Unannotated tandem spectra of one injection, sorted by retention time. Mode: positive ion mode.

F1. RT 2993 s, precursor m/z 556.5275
m_z:157.156, abundance:5
m_z:281.704, abundance:22
m_z:299.294, abundance:5
m_z:443.347, abundance:19
m_z:495.651, abundance:6
m_z:500.409, abundance:100
m_z:539.382, abundance:4

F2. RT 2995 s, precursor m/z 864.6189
m_z:241.073, abundance:5
m_z:439.247, abundance:10
m_z:480.456, abundance:5
m_z:654.750, abundance:5
m_z:677.581, abundance:5
m_z:678.670, abundance:14
m_z:679.573, abundance:100
m_z:680.741, abundance:5
m_z:766.502, abundance:10
m_z:806.577, abundance:30
m_z:818.710, abundance:10
m_z:829.578, abundance:7
m_z:846.598, abundance:9
m_z:847.640, abundance:13

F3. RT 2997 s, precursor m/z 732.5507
m_z:152.172, abundance:4
m_z:157.859, abundance:5
m_z:183.965, abundance:100
m_z:185.099, abundance:12
m_z:269.022, abundance:4
m_z:291.290, abundance:5
m_z:312.360, abundance:18
m_z:494.525, abundance:13
m_z:521.508, abundance:5
m_z:522.432, abundance:18
m_z:676.316, abundance:5
m_z:686.559, abundance:19

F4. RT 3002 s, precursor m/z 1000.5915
m_z:275.214, abundance:15
m_z:336.346, abundance:50
m_z:348.994, abundance:100
m_z:401.216, abundance:51
m_z:497.461, abundance:26
m_z:513.499, abundance:34
m_z:553.343, abundance:32
m_z:626.618, abundance:28
m_z:633.312, abundance:29
m_z:651.724, abundance:32
m_z:652.562, abundance:32
m_z:653.551, abundance:27
m_z:664.790, abundance:16
m_z:829.673, abundance:18

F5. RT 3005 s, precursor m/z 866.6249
m_z:184.081, abundance:15
m_z:384.258, abundance:15
m_z:502.525, abundance:17
m_z:555.271, abundance:12
m_z:664.614, abundance:46
m_z:681.579, abundance:100
m_z:712.638, abundance:17
m_z:758.500, abundance:20
m_z:768.976, abundance:28
m_z:787.527, abundance:27
m_z:791.642, abundance:65
m_z:820.790, abundance:11
m_z:838.990, abundance:25
m_z:848.615, abundance:51

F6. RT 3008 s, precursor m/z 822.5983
m_z:184.094, abundance:100
m_z:584.397, abundance:9
m_z:804.807, abundance:10
m_z:805.922, abundance:6
m_z:806.606, abundance:10
m_z:822.596, abundance:16

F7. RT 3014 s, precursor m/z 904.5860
m_z:175.007, abundance:10
m_z:231.177, abundance:11
m_z:478.530, abundance:27
m_z:550.294, abundance:43
m_z:569.737, abundance:10
m_z:576.418, abundance:34
m_z:627.439, abundance:9
m_z:656.243, abundance:28
m_z:809.684, abundance:11
m_z:816.475, abundance:10
m_z:844.608, abundance:100
m_z:845.536, abundance:47
m_z:849.669, abundance:8
m_z:886.896, abundance:12

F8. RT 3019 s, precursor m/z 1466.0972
m_z:732.578, abundance:70
m_z:733.574, abundance:100
m_z:734.552, abundance:38
m_z:746.583, abundance:10
m_z:747.575, abundance:14
m_z:748.556, abundance:6
m_z:916.600, abundance:6
m_z:1407.027, abundance:5

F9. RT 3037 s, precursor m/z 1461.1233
m_z:729.610, abundance:53
m_z:732.541, abundance:74
m_z:743.629, abundance:4
m_z:746.538, abundance:8
m_z:915.590, abundance:100

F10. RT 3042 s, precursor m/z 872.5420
m_z:120.966, abundance:22
m_z:124.037, abundance:8
m_z:222.014, abundance:100
m_z:651.535, abundance:8
m_z:673.517, abundance:19
m_z:674.521, abundance:8

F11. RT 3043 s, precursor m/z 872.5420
m_z:222.004, abundance:69
m_z:262.184, abundance:9
m_z:529.625, abundance:4
m_z:530.633, abundance:6
m_z:547.705, abundance:5
m_z:548.633, abundance:6
m_z:651.589, abundance:14
m_z:673.631, abundance:100
m_z:674.618, abundance:9
m_z:771.492, abundance:93
m_z:772.555, abundance:10
m_z:786.247, abundance:5
m_z:840.908, abundance:5

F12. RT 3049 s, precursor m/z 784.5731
m_z:183.974, abundance:100
m_z:185.052, abundance:38
m_z:186.047, abundance:12
m_z:545.478, abundance:6

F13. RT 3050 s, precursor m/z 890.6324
m_z:671.593, abundance:4
m_z:691.820, abundance:7
m_z:707.554, abundance:100
m_z:776.656, abundance:6
m_z:789.510, abundance:9
m_z:831.355, abundance:49

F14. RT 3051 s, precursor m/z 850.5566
m_z:184.082, abundance:44
m_z:329.286, abundance:10
m_z:341.374, abundance:12
m_z:466.388, abundance:9
m_z:506.605, abundance:19
m_z:522.380, abundance:19
m_z:524.888, abundance:12
m_z:571.625, abundance:11
m_z:651.624, abundance:100
m_z:665.582, abundance:68
m_z:734.589, abundance:11
m_z:752.833, abundance:15
m_z:832.648, abundance:43
m_z:833.261, abundance:13

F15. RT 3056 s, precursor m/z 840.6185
m_z:653.652, abundance:33
m_z:654.762, abundance:13
m_z:655.659, abundance:100
m_z:656.550, abundance:8
m_z:657.352, abundance:60
m_z:667.568, abundance:8
m_z:668.642, abundance:14
m_z:673.767, abundance:6
m_z:699.250, abundance:9
m_z:742.726, abundance:10
m_z:781.373, abundance:66
m_z:782.051, abundance:8
m_z:782.699, abundance:9
m_z:785.777, abundance:7

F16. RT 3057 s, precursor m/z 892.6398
m_z:385.136, abundance:25
m_z:441.336, abundance:12
m_z:521.318, abundance:25
m_z:564.260, abundance:60
m_z:606.617, abundance:11
m_z:608.378, abundance:15
m_z:707.490, abundance:100
m_z:708.319, abundance:18
m_z:709.526, abundance:86
m_z:805.416, abundance:36
m_z:833.600, abundance:57
m_z:834.656, abundance:95
m_z:874.460, abundance:24
m_z:875.492, abundance:21

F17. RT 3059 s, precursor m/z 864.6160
m_z:222.208, abundance:15
m_z:276.727, abundance:14
m_z:329.402, abundance:14
m_z:340.115, abundance:69
m_z:623.371, abundance:46
m_z:625.439, abundance:19
m_z:637.383, abundance:69
m_z:692.653, abundance:100
m_z:724.612, abundance:56
m_z:728.578, abundance:60
m_z:793.714, abundance:31
m_z:809.136, abundance:41

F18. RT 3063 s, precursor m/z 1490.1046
m_z:732.618, abundance:93
m_z:733.614, abundance:27
m_z:746.632, abundance:14
m_z:747.748, abundance:4
m_z:758.603, abundance:100
m_z:759.594, abundance:29
m_z:772.636, abundance:15
m_z:915.644, abundance:5
m_z:941.653, abundance:6
m_z:1431.143, abundance:5

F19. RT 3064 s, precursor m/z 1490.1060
m_z:707.309, abundance:8
m_z:732.589, abundance:100
m_z:746.738, abundance:8
m_z:758.534, abundance:95
m_z:772.594, abundance:21
m_z:782.695, abundance:7
m_z:783.586, abundance:23
m_z:817.743, abundance:5
m_z:913.501, abundance:4
m_z:914.868, abundance:5
m_z:941.579, abundance:15
m_z:942.683, abundance:11
m_z:943.705, abundance:5
m_z:1430.666, abundance:25

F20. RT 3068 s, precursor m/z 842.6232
m_z:219.019, abundance:16
m_z:716.652, abundance:100
m_z:783.462, abundance:32

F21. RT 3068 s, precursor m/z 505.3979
m_z:105.131, abundance:45
m_z:108.044, abundance:78
m_z:112.978, abundance:38
m_z:185.863, abundance:44
m_z:216.091, abundance:46
m_z:230.199, abundance:49
m_z:299.124, abundance:48
m_z:405.162, abundance:40
m_z:438.150, abundance:44
m_z:446.273, abundance:100
m_z:452.008, abundance:45

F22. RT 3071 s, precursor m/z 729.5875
m_z:184.009, abundance:100
m_z:185.063, abundance:14
m_z:712.739, abundance:21

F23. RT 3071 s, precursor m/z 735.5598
m_z:184.073, abundance:100
m_z:185.077, abundance:30
m_z:186.078, abundance:24

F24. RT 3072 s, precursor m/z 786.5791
m_z:184.073, abundance:100
m_z:185.077, abundance:42
m_z:186.077, abundance:42
m_z:187.081, abundance:10

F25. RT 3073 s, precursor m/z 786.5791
m_z:184.005, abundance:100
m_z:184.946, abundance:65
m_z:186.046, abundance:50
m_z:187.014, abundance:16
m_z:341.282, abundance:5
m_z:395.392, abundance:7
m_z:480.324, abundance:8
m_z:496.868, abundance:7
m_z:530.677, abundance:9
m_z:547.579, abundance:15
m_z:594.717, abundance:5
m_z:662.606, abundance:5
m_z:786.573, abundance:24

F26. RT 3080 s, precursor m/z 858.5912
m_z:184.151, abundance:66
m_z:666.037, abundance:5
m_z:673.544, abundance:15
m_z:691.545, abundance:31
m_z:760.404, abundance:7
m_z:771.749, abundance:100
m_z:816.625, abundance:11

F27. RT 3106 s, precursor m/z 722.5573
m_z:184.032, abundance:100
m_z:185.019, abundance:35
m_z:186.190, abundance:8
m_z:402.208, abundance:6
m_z:461.160, abundance:5
m_z:576.535, abundance:5
m_z:597.760, abundance:20
m_z:598.511, abundance:20
m_z:624.636, abundance:8

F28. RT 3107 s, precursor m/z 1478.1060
m_z:720.567, abundance:100
m_z:734.613, abundance:8
m_z:758.638, abundance:62
m_z:772.721, abundance:21
m_z:941.860, abundance:6
m_z:1419.137, abundance:6

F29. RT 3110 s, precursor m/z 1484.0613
m_z:720.553, abundance:100
m_z:721.616, abundance:21
m_z:722.547, abundance:5
m_z:723.540, abundance:7
m_z:736.855, abundance:8
m_z:759.591, abundance:14
m_z:775.636, abundance:7
m_z:1284.740, abundance:5
m_z:1414.896, abundance:5

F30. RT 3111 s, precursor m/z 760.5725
m_z:184.009, abundance:100
m_z:185.087, abundance:24
m_z:186.041, abundance:15
m_z:498.450, abundance:4

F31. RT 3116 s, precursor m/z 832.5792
m_z:183.980, abundance:46
m_z:649.540, abundance:14
m_z:772.534, abundance:11
m_z:773.518, abundance:100

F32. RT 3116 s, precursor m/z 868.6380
m_z:262.936, abundance:100
m_z:357.412, abundance:25
m_z:745.867, abundance:46

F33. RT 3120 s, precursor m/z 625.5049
m_z:157.023, abundance:18
m_z:170.063, abundance:15
m_z:183.049, abundance:13
m_z:185.078, abundance:15
m_z:199.174, abundance:14
m_z:201.140, abundance:13
m_z:239.246, abundance:16
m_z:240.173, abundance:15
m_z:313.241, abundance:69
m_z:314.219, abundance:100
m_z:315.234, abundance:48
m_z:339.329, abundance:14
m_z:368.280, abundance:14
m_z:369.280, abundance:13

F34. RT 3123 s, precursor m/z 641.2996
m_z:162.949, abundance:6
m_z:241.215, abundance:19
m_z:255.267, abundance:36
m_z:283.184, abundance:93
m_z:284.323, abundance:16
m_z:307.314, abundance:15
m_z:311.288, abundance:33
m_z:355.425, abundance:100
m_z:560.721, abundance:11
m_z:574.399, abundance:13
m_z:596.730, abundance:30
m_z:621.765, abundance:13
m_z:624.305, abundance:37
m_z:637.193, abundance:6

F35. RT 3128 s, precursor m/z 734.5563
m_z:183.970, abundance:100
m_z:185.030, abundance:35

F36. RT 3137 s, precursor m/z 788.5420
m_z:184.167, abundance:31
m_z:185.160, abundance:10
m_z:311.274, abundance:8
m_z:406.336, abundance:14
m_z:430.364, abundance:9
m_z:432.444, abundance:32
m_z:522.276, abundance:37
m_z:563.691, abundance:12
m_z:603.603, abundance:24
m_z:608.547, abundance:25
m_z:647.661, abundance:17
m_z:651.711, abundance:100
m_z:690.535, abundance:76
m_z:745.565, abundance:47

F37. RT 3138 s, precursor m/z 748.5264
m_z:183.980, abundance:39
m_z:185.022, abundance:10
m_z:186.106, abundance:4
m_z:361.208, abundance:27
m_z:362.288, abundance:4
m_z:388.198, abundance:100
m_z:389.215, abundance:9
m_z:607.487, abundance:9
m_z:730.523, abundance:11
m_z:731.601, abundance:11

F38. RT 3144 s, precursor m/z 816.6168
m_z:630.711, abundance:10
m_z:631.622, abundance:37
m_z:675.615, abundance:100
m_z:718.692, abundance:7
m_z:760.597, abundance:6
m_z:772.523, abundance:4
m_z:773.581, abundance:9
m_z:798.493, abundance:5

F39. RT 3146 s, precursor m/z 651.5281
m_z:169.117, abundance:20
m_z:171.135, abundance:18
m_z:173.139, abundance:16
m_z:183.134, abundance:18
m_z:185.142, abundance:17
m_z:197.120, abundance:16
m_z:199.157, abundance:17
m_z:201.135, abundance:19
m_z:265.228, abundance:36
m_z:266.238, abundance:28
m_z:339.302, abundance:93
m_z:340.279, abundance:100
m_z:341.293, abundance:91
m_z:367.259, abundance:19

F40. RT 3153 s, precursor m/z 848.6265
m_z:184.073, abundance:100
m_z:209.267, abundance:8
m_z:219.821, abundance:7
m_z:258.777, abundance:6
m_z:363.178, abundance:6
m_z:395.134, abundance:20
m_z:435.243, abundance:7
m_z:649.478, abundance:7
m_z:662.741, abundance:7
m_z:665.442, abundance:7
m_z:707.398, abundance:94
m_z:723.833, abundance:6
m_z:767.532, abundance:8
m_z:780.826, abundance:7

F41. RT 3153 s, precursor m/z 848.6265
m_z:348.092, abundance:13
m_z:453.986, abundance:18
m_z:505.178, abundance:38
m_z:556.793, abundance:20
m_z:577.342, abundance:96
m_z:599.780, abundance:33
m_z:623.336, abundance:30
m_z:641.452, abundance:14
m_z:707.444, abundance:100
m_z:725.624, abundance:69
m_z:794.868, abundance:63

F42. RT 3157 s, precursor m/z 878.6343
m_z:184.108, abundance:22
m_z:568.586, abundance:20
m_z:572.685, abundance:30
m_z:592.490, abundance:36
m_z:651.824, abundance:22
m_z:661.877, abundance:22
m_z:693.586, abundance:31
m_z:735.724, abundance:74
m_z:737.569, abundance:80
m_z:739.648, abundance:48
m_z:755.378, abundance:49
m_z:773.354, abundance:29
m_z:822.325, abundance:27
m_z:860.704, abundance:100

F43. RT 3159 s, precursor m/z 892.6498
m_z:241.177, abundance:14
m_z:243.207, abundance:11
m_z:290.821, abundance:9
m_z:431.512, abundance:5
m_z:608.249, abundance:5
m_z:653.797, abundance:6
m_z:709.487, abundance:100
m_z:710.663, abundance:8
m_z:741.073, abundance:6
m_z:794.584, abundance:16
m_z:832.243, abundance:15
m_z:833.468, abundance:30
m_z:834.217, abundance:21
m_z:877.431, abundance:11

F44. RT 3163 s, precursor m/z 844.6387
m_z:184.103, abundance:6
m_z:587.899, abundance:6
m_z:637.705, abundance:13
m_z:659.784, abundance:15
m_z:661.544, abundance:8
m_z:752.208, abundance:4
m_z:757.605, abundance:5
m_z:784.605, abundance:13
m_z:785.544, abundance:100
m_z:786.692, abundance:23
m_z:815.735, abundance:5
m_z:826.843, abundance:7

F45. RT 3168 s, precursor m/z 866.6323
m_z:478.398, abundance:11
m_z:579.560, abundance:9
m_z:582.457, abundance:10
m_z:610.674, abundance:11
m_z:624.432, abundance:19
m_z:627.635, abundance:9
m_z:681.669, abundance:33
m_z:683.602, abundance:33
m_z:718.799, abundance:13
m_z:725.623, abundance:100
m_z:806.054, abundance:9
m_z:806.781, abundance:20
m_z:810.689, abundance:14
m_z:848.666, abundance:24

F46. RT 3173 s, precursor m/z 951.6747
m_z:210.149, abundance:5
m_z:227.081, abundance:30
m_z:325.113, abundance:100
m_z:341.279, abundance:5
m_z:627.553, abundance:91

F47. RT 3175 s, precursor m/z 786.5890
m_z:184.021, abundance:100
m_z:185.028, abundance:27
m_z:186.024, abundance:11

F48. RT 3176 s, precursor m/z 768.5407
m_z:515.565, abundance:10
m_z:517.445, abundance:8
m_z:585.526, abundance:16
m_z:627.459, abundance:6
m_z:670.494, abundance:7
m_z:709.506, abundance:100
m_z:710.133, abundance:4
m_z:711.579, abundance:8
m_z:712.281, abundance:15

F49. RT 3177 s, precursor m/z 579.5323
m_z:123.117, abundance:3
m_z:125.112, abundance:3
m_z:151.141, abundance:5
m_z:239.227, abundance:28
m_z:240.242, abundance:4
m_z:249.311, abundance:10
m_z:267.262, abundance:19
m_z:295.305, abundance:5
m_z:409.435, abundance:2
m_z:543.543, abundance:2
m_z:549.310, abundance:5
m_z:561.655, abundance:7
m_z:579.540, abundance:100

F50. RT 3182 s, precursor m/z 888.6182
m_z:146.981, abundance:12
m_z:184.074, abundance:7
m_z:190.801, abundance:4
m_z:283.018, abundance:100
m_z:284.021, abundance:12
m_z:476.919, abundance:5
m_z:601.527, abundance:5
m_z:606.552, abundance:20
m_z:623.497, abundance:15
m_z:666.827, abundance:5
m_z:767.650, abundance:5
m_z:782.564, abundance:4

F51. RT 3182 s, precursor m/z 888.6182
m_z:262.116, abundance:11
m_z:283.004, abundance:100
m_z:284.017, abundance:16
m_z:605.603, abundance:9
m_z:606.538, abundance:34
m_z:627.850, abundance:18
m_z:628.711, abundance:50
m_z:646.676, abundance:17
m_z:703.698, abundance:13
m_z:705.546, abundance:10
m_z:747.620, abundance:12
m_z:790.843, abundance:12
m_z:806.595, abundance:49
m_z:888.606, abundance:18

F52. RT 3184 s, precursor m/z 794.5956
m_z:184.009, abundance:100
m_z:185.015, abundance:26
m_z:186.038, abundance:9
m_z:611.558, abundance:7
m_z:614.647, abundance:5
m_z:653.588, abundance:20
m_z:735.594, abundance:34

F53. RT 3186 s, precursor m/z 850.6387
m_z:184.106, abundance:27
m_z:311.099, abundance:26
m_z:404.227, abundance:45
m_z:505.541, abundance:40
m_z:566.260, abundance:26
m_z:629.801, abundance:25
m_z:665.681, abundance:100
m_z:709.682, abundance:30
m_z:732.569, abundance:23
m_z:752.802, abundance:43
m_z:787.898, abundance:41
m_z:791.604, abundance:31
m_z:823.409, abundance:38
m_z:832.604, abundance:58

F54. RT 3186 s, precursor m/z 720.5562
m_z:184.008, abundance:100
m_z:184.996, abundance:23
m_z:186.030, abundance:7
m_z:541.437, abundance:5
m_z:579.529, abundance:43

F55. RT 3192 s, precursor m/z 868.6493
m_z:241.144, abundance:16
m_z:380.282, abundance:6
m_z:564.249, abundance:8
m_z:577.607, abundance:8
m_z:584.919, abundance:6
m_z:683.011, abundance:13
m_z:715.898, abundance:15
m_z:727.568, abundance:100
m_z:732.021, abundance:13
m_z:770.949, abundance:22
m_z:809.665, abundance:28
m_z:833.633, abundance:15
m_z:834.743, abundance:13
m_z:850.740, abundance:9

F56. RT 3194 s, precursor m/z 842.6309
m_z:655.647, abundance:11
m_z:656.648, abundance:17
m_z:657.620, abundance:100
m_z:701.677, abundance:7

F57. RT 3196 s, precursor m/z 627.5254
m_z:203.125, abundance:5
m_z:269.179, abundance:6
m_z:270.200, abundance:5
m_z:339.297, abundance:49
m_z:340.285, abundance:92
m_z:341.274, abundance:100

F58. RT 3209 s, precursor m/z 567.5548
m_z:280.100, abundance:7
m_z:285.289, abundance:27
m_z:339.832, abundance:17
m_z:341.378, abundance:11
m_z:441.456, abundance:12
m_z:488.574, abundance:20
m_z:495.719, abundance:24
m_z:511.260, abundance:29
m_z:549.677, abundance:100

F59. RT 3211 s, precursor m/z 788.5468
m_z:183.997, abundance:7
m_z:503.145, abundance:18
m_z:504.214, abundance:8
m_z:505.004, abundance:7
m_z:522.275, abundance:11
m_z:626.724, abundance:7
m_z:647.497, abundance:63
m_z:651.576, abundance:13
m_z:665.964, abundance:11
m_z:690.616, abundance:10
m_z:729.574, abundance:100
m_z:745.556, abundance:83
m_z:760.698, abundance:9
m_z:769.891, abundance:7

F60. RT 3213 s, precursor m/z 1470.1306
m_z:734.703, abundance:79
m_z:735.592, abundance:100
m_z:736.541, abundance:35
m_z:748.626, abundance:11
m_z:749.625, abundance:16
m_z:750.611, abundance:5
m_z:917.668, abundance:4
m_z:918.654, abundance:6

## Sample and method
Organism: Mus musculus
Instrument: LTQ Orbitrap Velos
Extract: MPLEx chloroform/methanol, lipid phase
Time: 6 days
Material: brain cortex
Strain: C57BL/6J
Method: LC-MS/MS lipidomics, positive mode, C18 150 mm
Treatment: mock (PBS)
Project: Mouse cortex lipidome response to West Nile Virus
